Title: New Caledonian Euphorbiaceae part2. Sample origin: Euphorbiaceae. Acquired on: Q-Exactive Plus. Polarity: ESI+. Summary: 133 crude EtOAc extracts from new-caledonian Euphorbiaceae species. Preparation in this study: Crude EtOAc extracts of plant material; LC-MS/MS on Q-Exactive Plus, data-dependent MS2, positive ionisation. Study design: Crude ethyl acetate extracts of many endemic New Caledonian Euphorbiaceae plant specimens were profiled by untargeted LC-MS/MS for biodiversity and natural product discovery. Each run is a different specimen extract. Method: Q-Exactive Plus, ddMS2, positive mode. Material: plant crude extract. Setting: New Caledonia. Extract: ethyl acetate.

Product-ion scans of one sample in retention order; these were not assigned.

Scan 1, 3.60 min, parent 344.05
# | Mass | Rel. Int.
--- | --- | ---
1 | 269.0076 | 0.045
2 | 273.0394 | 0.039
3 | 285.0389 | 0.117
4 | 286.0110 | 0.086
5 | 301.0340 | 0.102
6 | 312.0258 | 0.033
7 | 313.0339 | 1.000
8 | 314.0410 | 0.049
9 | 315.0130 | 0.112
10 | 329.0288 | 0.176
11 | 330.0366 | 0.929
12 | 344.0522 | 0.085

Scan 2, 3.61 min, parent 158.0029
# | Mass | Rel. Int.
--- | --- | ---
1 | 55.9351 | 0.177
2 | 72.9377 | 0.032
3 | 74.9380 | 0.051
4 | 78.9975 | 0.200
5 | 90.9481 | 0.040
6 | 97.0079 | 0.289
7 | 106.9922 | 1.000
8 | 107.9505 | 0.031
9 | 115.9642 | 0.129
10 | 117.9597 | 0.049
11 | 125.0026 | 0.924
12 | 128.9508 | 0.225
13 | 135.9452 | 0.102
14 | 142.0776 | 0.063
15 | 146.9611 | 0.062
16 | 153.9556 | 0.039

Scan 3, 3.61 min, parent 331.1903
# | Mass | Rel. Int.
--- | --- | ---
1 | 83.0496 | 0.047
2 | 107.0857 | 0.043
3 | 109.1013 | 0.113
4 | 121.1013 | 0.044
5 | 125.0962 | 0.138
6 | 135.0804 | 0.186
7 | 137.0959 | 0.057
8 | 145.0645 | 0.033
9 | 147.0800 | 0.035
10 | 149.0960 | 0.035
11 | 163.0752 | 1.000
12 | 163.1115 | 0.105
13 | 164.0785 | 0.049
14 | 177.0909 | 0.211
15 | 181.1222 | 0.067
16 | 187.1116 | 0.033
17 | 189.0909 | 0.055
18 | 203.1062 | 0.033
19 | 229.0856 | 0.032
20 | 247.0959 | 0.109
21 | 253.1586 | 0.036
22 | 267.1733 | 0.046
23 | 271.1687 | 0.042
24 | 295.1692 | 0.053
25 | 313.1789 | 0.093

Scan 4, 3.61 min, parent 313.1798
# | Mass | Rel. Int.
--- | --- | ---
1 | 69.0705 | 0.137
2 | 81.0702 | 0.080
3 | 83.0859 | 0.091
4 | 95.0859 | 0.165
5 | 107.0858 | 0.105
6 | 121.1010 | 0.082
7 | 123.0805 | 0.149
8 | 133.1011 | 0.082
9 | 135.0804 | 0.253
10 | 147.0802 | 0.143
11 | 151.1119 | 0.093
12 | 161.0597 | 0.118
13 | 161.0958 | 0.100
14 | 163.0752 | 1.000
15 | 163.1116 | 0.183
16 | 177.0908 | 0.222
17 | 181.1011 | 0.115
18 | 187.0752 | 0.086
19 | 189.0908 | 0.232
20 | 197.0954 | 0.086
21 | 199.1120 | 0.185
22 | 201.0911 | 0.147
23 | 203.1071 | 0.201
24 | 211.1107 | 0.106
25 | 213.1267 | 0.126
26 | 215.1064 | 0.280
27 | 225.0905 | 0.080
28 | 227.1065 | 0.167
29 | 229.0856 | 0.879
30 | 229.1204 | 0.211
31 | 243.1009 | 0.395
32 | 249.1644 | 0.117
33 | 255.1375 | 0.396
34 | 267.1744 | 0.169
35 | 295.1694 | 0.395
36 | 313.1794 | 0.455

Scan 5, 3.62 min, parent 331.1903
# | Mass | Rel. Int.
--- | --- | ---
1 | 107.0858 | 0.047
2 | 109.1014 | 0.115
3 | 121.1011 | 0.032
4 | 123.0805 | 0.035
5 | 125.0962 | 0.154
6 | 135.0804 | 0.198
7 | 137.0959 | 0.061
8 | 145.0646 | 0.034
9 | 147.0803 | 0.040
10 | 149.0958 | 0.036
11 | 163.0752 | 1.000
12 | 163.1115 | 0.097
13 | 164.0786 | 0.161
14 | 177.0909 | 0.197
15 | 178.0940 | 0.043
16 | 181.1222 | 0.062
17 | 189.0909 | 0.057
18 | 203.1067 | 0.032
19 | 295.1692 | 0.036
20 | 313.1794 | 0.055

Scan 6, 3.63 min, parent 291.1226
# | Mass | Rel. Int.
--- | --- | ---
1 | 129.0698 | 0.039
2 | 131.0860 | 0.114
3 | 139.0392 | 0.075
4 | 143.0853 | 0.069
5 | 159.0806 | 0.220
6 | 161.0959 | 0.074
7 | 170.0727 | 0.188
8 | 171.0805 | 0.151
9 | 175.0755 | 0.032
10 | 187.0752 | 0.279
11 | 189.0914 | 0.162
12 | 198.0673 | 0.095
13 | 199.0755 | 0.128
14 | 204.0780 | 0.104
15 | 216.0779 | 0.248
16 | 217.0846 | 0.035
17 | 219.1013 | 0.037
18 | 221.1165 | 0.063
19 | 231.1013 | 0.802
20 | 249.1119 | 1.000
21 | 250.1148 | 0.086
22 | 291.1227 | 0.374

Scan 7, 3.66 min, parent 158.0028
# | Mass | Rel. Int.
--- | --- | ---
1 | 55.9351 | 0.171
2 | 74.9381 | 0.051
3 | 78.9975 | 0.191
4 | 90.9480 | 0.038
5 | 97.0079 | 0.284
6 | 106.9921 | 1.000
7 | 107.9506 | 0.033
8 | 115.9642 | 0.132
9 | 117.9595 | 0.052
10 | 125.0025 | 0.904
11 | 128.9507 | 0.200
12 | 135.9452 | 0.112
13 | 146.9611 | 0.052

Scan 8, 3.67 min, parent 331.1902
# | Mass | Rel. Int.
--- | --- | ---
1 | 63.9754 | 0.129
2 | 63.9792 | 0.064
3 | 81.0703 | 0.059
4 | 95.0857 | 0.080
5 | 107.0855 | 0.078
6 | 109.1015 | 0.117
7 | 119.0855 | 0.061
8 | 125.0962 | 0.130
9 | 131.0854 | 0.056
10 | 135.0804 | 0.209
11 | 143.0852 | 0.056
12 | 145.1011 | 0.083
13 | 147.0801 | 0.070
14 | 149.0960 | 0.083
15 | 157.1006 | 0.070
16 | 163.0752 | 1.000
17 | 163.1116 | 0.135
18 | 169.1008 | 0.055
19 | 173.0959 | 0.057
20 | 177.0910 | 0.289
21 | 181.1010 | 0.070
22 | 181.1219 | 0.079
23 | 187.1117 | 0.102
24 | 189.0906 | 0.086
25 | 207.1166 | 0.061
26 | 209.1320 | 0.060
27 | 215.1059 | 0.087
28 | 217.1216 | 0.083
29 | 239.1796 | 0.063
30 | 243.1384 | 0.100
31 | 249.1629 | 0.131
32 | 258.1591 | 0.075
33 | 267.1739 | 0.143
34 | 285.1833 | 0.058
35 | 313.1790 | 0.150
36 | 331.1901 | 0.085

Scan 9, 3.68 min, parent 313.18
# | Mass | Rel. Int.
--- | --- | ---
1 | 63.9308 | 0.083
2 | 147.0807 | 0.046
3 | 160.0882 | 0.033
4 | 163.0753 | 0.105
5 | 173.0961 | 0.052
6 | 185.0959 | 0.191
7 | 187.1116 | 0.035
8 | 197.0960 | 0.033
9 | 199.1115 | 0.581
10 | 211.1117 | 0.034
11 | 212.1191 | 0.034
12 | 213.1271 | 0.168
13 | 214.1349 | 0.159
14 | 225.1264 | 0.044
15 | 227.1064 | 0.112
16 | 227.1415 | 0.052
17 | 229.0857 | 0.031
18 | 241.1583 | 1.000
19 | 249.1640 | 0.032
20 | 253.1587 | 0.031
21 | 267.1733 | 0.054
22 | 281.1536 | 0.038
23 | 313.1779 | 0.079

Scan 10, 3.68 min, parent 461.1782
# | Mass | Rel. Int.
--- | --- | ---
1 | 104.9635 | 0.018
2 | 105.0698 | 0.024
3 | 114.0915 | 0.039
4 | 138.0094 | 0.019
5 | 181.0851 | 0.023
6 | 183.0657 | 0.020
7 | 278.2527 | 0.021
8 | 366.9437 | 0.020
9 | 385.1620 | 0.038
10 | 395.1373 | 0.023
11 | 429.1496 | 0.023
12 | 461.1765 | 1.000

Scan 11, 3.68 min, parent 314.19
# | Mass | Rel. Int.
--- | --- | ---
1 | 147.0802 | 0.038
2 | 153.0181 | 0.301
3 | 160.0879 | 0.036
4 | 163.0749 | 0.043
5 | 173.0962 | 0.030
6 | 185.0958 | 0.179
7 | 187.1113 | 0.030
8 | 197.0962 | 0.031
9 | 199.1115 | 0.574
10 | 200.1157 | 0.056
11 | 211.1119 | 0.035
12 | 213.1268 | 0.135
13 | 214.1347 | 0.170
14 | 225.1267 | 0.032
15 | 226.1343 | 0.031
16 | 227.1063 | 0.095
17 | 227.1416 | 0.060
18 | 241.1583 | 1.000
19 | 242.1626 | 0.102
20 | 314.1862 | 0.045

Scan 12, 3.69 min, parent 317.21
# | Mass | Rel. Int.
--- | --- | ---
1 | 97.0650 | 0.057
2 | 149.0600 | 0.041
3 | 173.0962 | 0.070
4 | 175.0751 | 0.111
5 | 175.1115 | 0.113
6 | 187.1118 | 0.168
7 | 189.0909 | 0.410
8 | 199.1124 | 0.079
9 | 201.0912 | 0.125
10 | 201.1271 | 0.054
11 | 203.1067 | 0.186
12 | 211.1122 | 0.048
13 | 213.1269 | 0.090
14 | 215.1066 | 1.000
15 | 215.1427 | 0.079
16 | 216.1101 | 0.063
17 | 225.1271 | 0.062
18 | 227.1424 | 0.068
19 | 229.1222 | 0.041
20 | 229.1589 | 0.047
21 | 231.1377 | 0.057
22 | 239.1062 | 0.057
23 | 239.1423 | 0.102
24 | 241.1224 | 0.132
25 | 243.1378 | 0.259
26 | 251.1431 | 0.041
27 | 253.1223 | 0.094
28 | 253.1588 | 0.144
29 | 257.1535 | 0.105
30 | 263.1429 | 0.063
31 | 266.1300 | 0.076
32 | 269.1534 | 0.233
33 | 271.1690 | 0.051
34 | 281.1533 | 0.318
35 | 287.1640 | 0.218
36 | 299.1645 | 0.131
